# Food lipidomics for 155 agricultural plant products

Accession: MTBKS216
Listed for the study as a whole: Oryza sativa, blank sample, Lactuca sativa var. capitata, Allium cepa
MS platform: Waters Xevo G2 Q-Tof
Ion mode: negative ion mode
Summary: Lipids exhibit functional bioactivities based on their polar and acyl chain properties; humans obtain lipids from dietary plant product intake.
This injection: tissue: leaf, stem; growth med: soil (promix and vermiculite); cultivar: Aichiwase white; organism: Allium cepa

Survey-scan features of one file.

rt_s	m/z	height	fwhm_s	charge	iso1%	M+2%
418	669.455	6.5e2	9	1	23	-
418	1037.825	5.7e2	2	-	-	-
418	261.892	2.2e2	6	-	-	-
419	320.714	3.5e2	4	-	-	-
419	1422.938	2.1e2	4	-	-	-
419	1421.961	2.1e2	4	-	-	-
420	695.460	6.6e2	8	-	-	-
420	134.037	4.3e2	3	-	-	-
420	642.542	3.5e2	4	-	-	-
420	693.457	3.2e2	4	-	-	-
420	951.524	2.8e2	5	-	-	-
420	637.522	3.4e2	4	-	-	-
420	748.614	2.8e2	3	-	-	-
420	673.492	2.8e2	5	-	-	-
421	636.527	4.1e2	5	-	-	-
421	783.586	3.9e2	6	-	-	-
421	137.007	2.4e2	4	-	-	-
421	747.591	5.9e2	3	-	-	-
421	669.445	5.3e2	11	-	-	-
422	106.041	3.3e2	2	-	-	-
422	1037.782	2.9e2	3	-	-	-
422	1422.958	2.7e2	3	-	-	-
422	884.708	2.2e2	2	-	-	-
422	1544.925	3.1e2	3	-	-	-
422	123.059	2.1e2	3	-	-	-
423	856.613	2.6e2	1	-	-	-
423	194.928	2.2e2	2	-	-	-
423	951.506	2.2e2	3	-	-	-
423	694.448	2.2e2	3	-	-	-
423	849.686	3.8e2	4	-	-	-
423	187.941	3.5e2	2	-	-	-
423	322.712	3.0e2	7	-	-	-
423	794.613	7.6e2	3	-	-	-
423	696.477	4.5e2	1	-	-	-
423	1546.922	3.5e2	5	-	-	-
423	1421.942	3.1e2	4	-	-	-
423	915.733	2.8e2	2	-	-	-
423	884.700	2.0e2	2	-	-	-
423	697.483	4.4e2	2	-	-	-
424	479.480	8.2e2	3	-	-	-
424	219.844	3.9e2	5	-	-	-
424	142.882	3.5e2	7	-	-	-
424	1532.958	2.7e2	1	-	-	-
424	768.701	2.5e2	3	-	-	-
424	1037.821	3.3e2	2	-	-	-
424	671.593	2.3e2	2	-	-	-
424	1469.950	4.9e2	3	1	71	-
424	938.536	4.7e2	3	-	-	-
424	916.735	3.5e2	5	-	-	-
424	1545.902	2.7e2	3	-	-	-
424	905.699	2.5e2	3	-	-	-
424	1567.909	2.1e2	5	-	-	-
425	1422.943	4.1e2	5	-	-	-
425	871.618	3.2e2	2	-	-	-
425	245.949	3.1e2	2	-	-	-
425	883.703	3.0e2	2	-	-	-
425	635.596	3.0e2	4	-	-	-
425	221.839	2.5e2	3	-	-	-
425	1470.943	7.8e2	2	-	-	-
425	1451.953	2.9e2	2	-	-	-
425	693.443	2.8e2	2	-	-	-
425	1421.955	2.7e2	2	-	-	-
425	853.730	5.8e2	4	-	-	-
425	137.009	3.7e2	1	-	-	-
425	199.804	3.5e2	4	-	-	-
426	915.729	5.7e2	2	-	-	-
426	322.715	3.4e2	3	-	-	-
426	1467.923	3.1e2	4	-	-	-
426	795.633	5.5e2	3	1	39	-
426	937.538	5.3e2	2	-	-	-
426	854.722	3.7e2	3	-	-	-
426	101.932	2.9e2	1	-	-	-
426	219.847	2.9e2	4	-	-	-
426	947.773	2.6e2	3	1	80	-
426	1443.934	3.5e2	10	-	-	-
426	691.436	3.3e2	2	-	-	-
426	136.051	2.7e2	1	-	-	-
426	842.598	5.1e2	11	-	-	-
426	785.595	3.4e2	2	-	-	-
427	722.669	2.2e2	2	-	-	-
427	916.724	5.0e2	1	-	-	-
427	670.448	4.3e2	2	-	-	-
427	123.057	3.2e2	5	-	-	-
428	199.809	3.5e2	2	-	-	-
428	842.591	3.3e2	2	1	66	-
428	940.537	3.2e2	3	-	-	-
428	1450.970	6.8e2	7	-	-	-
428	868.615	3.0e2	1	-	-	-
428	136.051	2.2e2	2	-	-	-
429	696.474	3.9e2	2	-	-	-
429	693.456	3.0e2	3	-	-	-
429	1421.936	2.8e2	2	-	-	-
429	882.710	2.7e2	2	-	-	-
429	187.941	2.7e2	5	-	-	-
429	843.571	2.1e2	4	-	-	-
429	937.540	3.3e2	3	-	-	-
429	723.986	3.5e2	2	-	-	-
429	1568.871	2.2e2	3	-	-	-
429	1444.941	2.2e2	4	-	-	-
430	127.049	2.3e2	1	-	-	-
